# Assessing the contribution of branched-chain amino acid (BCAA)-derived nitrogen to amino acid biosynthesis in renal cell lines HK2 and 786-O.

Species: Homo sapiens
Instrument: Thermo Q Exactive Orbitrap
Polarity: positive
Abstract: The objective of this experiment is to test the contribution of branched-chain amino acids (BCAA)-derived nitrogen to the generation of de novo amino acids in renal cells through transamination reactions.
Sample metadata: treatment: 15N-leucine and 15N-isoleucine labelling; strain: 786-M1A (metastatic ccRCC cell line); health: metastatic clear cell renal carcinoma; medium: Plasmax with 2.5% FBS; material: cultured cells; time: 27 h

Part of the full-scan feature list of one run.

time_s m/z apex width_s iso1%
598 388.225 2.1e5 48 -
598 556.439 1.5e5 14 -
598 228.268 1.5e5 30 -
600 350.112 4.7e5 33 -
600 123.055 3.1e5 16 -
600 332.998 2.7e5 10 -
600 130.039 1.2e5 16 -
601 88.075 7.5e5 24 -
601 141.138 1.6e5 19 -
601 217.069 1.5e5 10 -
601 527.141 1.0e5 10 -
601 227.102 9.6e4 9 -
602 147.068 5.6e5 14 -
602 448.141 5.3e5 15 -
602 130.043 3.6e5 10 -
602 130.064 2.8e5 9 -
602 147.086 2.8e5 10 -
602 537.192 2.3e5 8 -
602 253.014 1.8e5 8 -
602 350.325 1.7e5 36 -
602 100.039 9.0e4 18 -
602 236.080 8.1e4 10 -
603 156.138 3.8e5 41 -
603 359.090 3.1e5 10 -
603 570.455 1.9e5 8 -
603 248.034 1.0e5 7 -
603 469.196 8.8e4 10 -
605 151.047 1.1e6 16 -
605 145.985 5.4e5 54 -
605 102.055 4.6e5 18 -
605 185.032 4.5e5 15 -
605 129.066 4.1e5 13 -
605 482.403 2.5e5 49 -
605 146.092 1.9e5 19 -
605 226.106 8.8e4 28 -
606 191.040 9.5e5 16 -
606 132.061 7.8e5 5 -
606 152.031 6.3e5 15 -
606 358.163 6.1e5 13 -
606 402.126 5.8e5 19 -
